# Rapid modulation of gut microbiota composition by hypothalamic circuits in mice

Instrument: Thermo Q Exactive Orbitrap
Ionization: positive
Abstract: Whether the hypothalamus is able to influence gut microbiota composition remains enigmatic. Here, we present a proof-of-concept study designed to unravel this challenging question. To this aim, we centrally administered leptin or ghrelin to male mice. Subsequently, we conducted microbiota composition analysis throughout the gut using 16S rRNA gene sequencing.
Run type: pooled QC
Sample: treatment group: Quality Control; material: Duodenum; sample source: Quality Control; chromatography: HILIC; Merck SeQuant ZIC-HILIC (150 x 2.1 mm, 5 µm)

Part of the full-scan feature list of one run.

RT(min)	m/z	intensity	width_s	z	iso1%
3.49	139.0502	1.3e6	10	-	-
3.49	240.0357	6.4e5	20	-	-
3.49	486.2329	4.0e5	16	1	22
3.49	283.1033	3.9e5	23	-	-
3.49	190.0709	3.7e5	13	-	-
3.49	210.1487	2.1e5	13	-	-
3.49	176.0375	1.7e5	20	-	-
3.49	428.3519	1.2e5	16	-	-
3.49	134.0269	7.9e4	16	-	-
3.49	396.3106	5.7e4	13	-	-
3.49	107.0604	3.8e4	164	-	-
3.55	368.3519	1.1e6	10	-	-
3.55	370.3677	5.3e5	13	-	-
3.55	86.0599	4.5e5	147	-	-
3.55	718.5375	3.6e5	36	1	42
3.55	104.0528	3.4e5	13	-	-
3.55	272.1236	3.3e5	16	-	-
3.55	126.0661	1.8e5	16	-	-
3.55	240.1591	1.6e5	13	-	-
3.55	148.0603	1.3e5	13	-	-
3.55	256.2996	1.0e5	13	-	-
3.55	244.1289	6.8e4	13	-	-
3.55	373.2075	6.7e4	23	-	-
3.55	247.1285	3.4e4	13	-	-
3.55	294.2060	3.3e4	13	-	-
3.55	427.2547	3.2e4	29	-	-
3.55	152.0818	3.1e4	26	-	-
3.60	353.0831	1.1e6	16	1	10
3.60	180.1382	5.5e5	16	-	-
3.60	690.5062	4.7e5	33	1	40
3.60	232.1806	3.6e5	16	1	15
3.60	320.2943	3.5e5	13	-	-
3.60	454.2655	3.0e5	16	-	-
3.60	256.2631	2.2e5	16	-	-
3.60	343.1971	2.0e5	20	-	-
3.60	83.0395	1.8e5	13	-	-
3.60	486.2916	1.0e5	20	-	-
3.60	207.1855	9.7e4	16	-	-
3.60	240.1227	9.5e4	23	-	-
3.60	413.2392	6.5e4	13	-	-
3.60	162.1276	4.9e4	13	-	-
3.60	276.1009	4.2e4	26	-	-
3.60	71.0604	4.2e4	101	-	-
3.60	120.1018	4.1e4	167	-	-
3.60	208.1543	3.8e4	20	-	-
3.60	83.0507	3.8e4	46	-	-
3.60	110.0545	3.2e4	59	-	-
3.60	170.0923	3.0e4	56	-	-
3.60	154.0974	2.7e4	23	-	-
3.60	182.0811	2.6e4	33	-	-
3.66	140.0706	2.9e5	16	-	-
3.66	358.3310	2.1e5	20	1	22
3.66	367.2375	1.4e5	13	-	-
3.66	331.1607	1.2e5	20	-	-
3.66	393.1512	1.1e5	13	-	-
3.66	148.0488	1.0e5	16	-	-
3.66	103.9551	7.9e4	69	-	-
3.66	512.2677	4.9e4	36	-	-
3.66	192.1747	3.1e4	29	-	-
3.66	136.0756	2.6e4	33	-	-
3.71	125.0961	6.4e5	13	-	-
3.71	647.3388	4.7e5	20	1	35
3.71	234.0793	4.5e5	16	-	-
3.71	115.0502	3.1e5	13	-	-
3.71	257.1128	2.7e5	16	-	-
3.71	131.0161	1.9e5	16	-	-
3.71	387.2235	1.1e5	33	-	-
3.71	151.0464	6.4e4	16	-	-
3.71	105.9534	4.4e4	39	-	-
3.71	68.0496	4.4e4	170	-	-
3.71	108.0807	4.4e4	95	-	-
3.71	470.2967	3.3e4	23	-	-
3.71	117.1022	3.1e4	26	-	-
3.71	95.0850	2.6e4	23	-	-
3.77	428.3884	1.1e6	13	1	28
3.77	230.2477	1.0e6	13	-	-
3.77	154.1225	1.9e5	16	-	-
3.77	110.0600	7.2e4	46	-	-
3.77	692.5146	5.1e4	39	-	-
3.77	369.2157	4.3e4	39	-	-
3.77	147.9947	2.9e4	16	-	-
3.77	522.2858	2.8e4	29	-	-
3.82	414.3725	1.4e6	13	1	24
3.82	221.1105	1.1e6	13	-	-
3.82	464.2821	8.3e5	52	-	-
3.82	482.2932	6.5e5	56	-	-
3.82	104.0705	5.4e5	20	-	-
3.82	83.0578	5.2e5	26	-	-
3.82	426.3726	4.4e5	16	1	33
3.82	306.1114	3.7e5	19	1	11
3.82	446.2240	3.6e5	13	1	21
3.82	289.2270	3.2e5	13	-	-
3.82	194.1175	2.4e5	23	-	-
3.82	152.1069	1.9e5	23	-	-
3.82	286.1756	1.8e5	19	-	-
3.82	520.3297	1.7e5	49	-	-
3.82	144.1747	1.6e5	13	-	-
3.82	412.3569	1.5e5	16	-	-
3.82	498.3244	1.3e5	16	-	-
3.82	402.1979	1.3e5	13	1	41
3.82	193.1699	7.5e4	20	-	-
3.82	463.2519	5.1e4	29	-	-
3.82	548.3248	4.2e4	13	-	-
3.82	550.3404	3.9e4	23	-	-
3.82	497.3040	3.4e4	39	-	-
3.82	127.0502	3.2e4	33	-	-
3.82	212.1282	3.1e4	20	-	-
3.82	89.0426	3.1e4	36	-	-
3.82	516.2980	3.0e4	26	-	-
3.82	87.0552	2.7e4	49	-	-
3.82	160.0968	2.5e4	26	-	-
3.82	196.1261	2.5e4	33	-	-
3.82	94.0620	2.4e4	36	-	-
3.87	430.4040	1.5e6	13	1	30
3.87	182.1903	1.3e6	13	-	-
3.87	183.0765	5.0e4	19	-	-
3.87	392.3153	2.5e4	20	-	-
3.93	416.3882	4.8e5	13	-	-
3.93	326.2070	1.3e5	16	-	-
3.93	179.1542	6.9e4	16	-	-
3.93	442.2655	5.6e4	39	-	-
3.93	442.2294	3.8e4	16	-	-
3.93	517.2640	3.4e4	13	-	-
3.98	175.1263	1.5e6	10	-	-
3.98	465.2853	2.3e5	52	-	-
3.98	483.2966	2.0e5	46	-	-
3.98	220.1001	1.6e5	26	-	-
3.98	211.1077	7.8e4	23	-	-
3.98	349.2482	6.5e4	13	-	-
3.98	350.1378	6.2e4	20	-	-
3.98	205.1698	5.5e4	13	-	-
3.98	196.1332	5.2e4	36	-	-
3.98	129.3309	4.6e4	39	-	-
3.98	196.1080	4.5e4	26	-	-
3.98	371.1920	3.9e4	23	-	-
3.98	164.1433	3.9e4	20	-	-
3.98	587.3397	3.8e4	23	-	-
3.98	355.2837	2.6e4	52	-	-
4.04	130.0862	1.3e6	20	-	-
4.04	90.0549	1.0e6	16	-	-
4.04	226.1225	9.3e5	10	-	-
4.04	155.1542	4.3e5	13	-	-
4.04	372.3467	2.4e5	20	1	25
4.04	580.2428	1.4e5	20	1	32
4.04	545.2927	1.2e5	13	-	-
4.04	414.2341	7.8e4	16	-	-
4.04	403.1641	7.6e4	16	-	-
4.04	218.1650	6.2e4	13	-	-
4.04	562.3187	6.2e4	13	-	-
4.04	95.0572	4.8e4	39	-	-
4.04	176.1433	4.5e4	16	-	-
4.04	189.1233	3.7e4	56	-	-
4.04	369.3511	3.6e4	39	-	-
4.04	192.1382	3.3e4	20	-	-
4.09	122.0964	7.8e5	29	1	8
4.09	222.1850	2.6e5	16	-	-
4.09	83.0803	2.1e5	75	-	-
4.09	186.2215	2.0e5	26	-	-
4.09	227.1388	1.3e5	30	-	-
4.09	84.0663	7.7e4	59	-	-
4.09	213.1224	4.3e4	13	-	-
4.09	534.3565	4.2e4	20	-	-
4.09	171.0763	3.4e4	59	-	-
4.09	526.2638	3.3e4	13	-	-
4.09	420.3313	3.1e4	49	-	-
4.09	161.0919	3.0e4	29	-	-
4.15	173.1324	6.1e5	13	-	-
4.15	496.2720	4.1e5	23	1	30
4.15	514.2831	3.1e5	23	1	25
4.15	180.1382	2.9e5	13	-	-
4.15	503.3154	1.0e5	26	-	-
4.15	142.1590	9.1e4	13	-	-
4.15	601.3186	6.7e4	16	-	-
4.15	329.1816	6.4e4	16	-	-
4.15	165.1386	5.8e4	39	-	-
4.15	132.8257	4.0e4	13	-	-
4.26	312.1913	1.2e6	16	1	17
4.26	515.3147	6.9e5	39	1	26
4.26	188.2008	3.9e5	13	-	-
4.26	129.1386	1.7e5	13	-	-
4.26	134.0600	1.5e5	13	-	-
4.26	104.0528	1.5e5	13	-	-
4.26	375.1870	1.2e5	13	-	-
4.26	293.1858	7.3e4	20	-	-
4.26	191.1543	7.2e4	29	-	-
4.26	661.3180	6.7e4	23	-	-
4.26	194.1539	6.3e4	13	-	-
4.26	478.2619	5.4e4	23	-	-
4.26	151.0866	4.1e4	20	-	-
4.31	84.0807	1.5e6	121	-	-
4.31	139.0503	1.3e6	20	-	-
4.31	162.0582	6.8e5	62	-	-
4.31	102.0662	4.5e5	42	-	-
4.31	534.3085	4.2e5	16	1	34
4.31	320.1600	2.9e5	13	-	-
4.31	446.3989	2.8e5	16	-	-
4.31	498.2886	2.3e5	26	1	24
4.31	781.3791	2.2e5	13	-	-
4.31	513.2993	2.1e5	16	1	23
4.31	226.1434	1.8e5	13	-	-
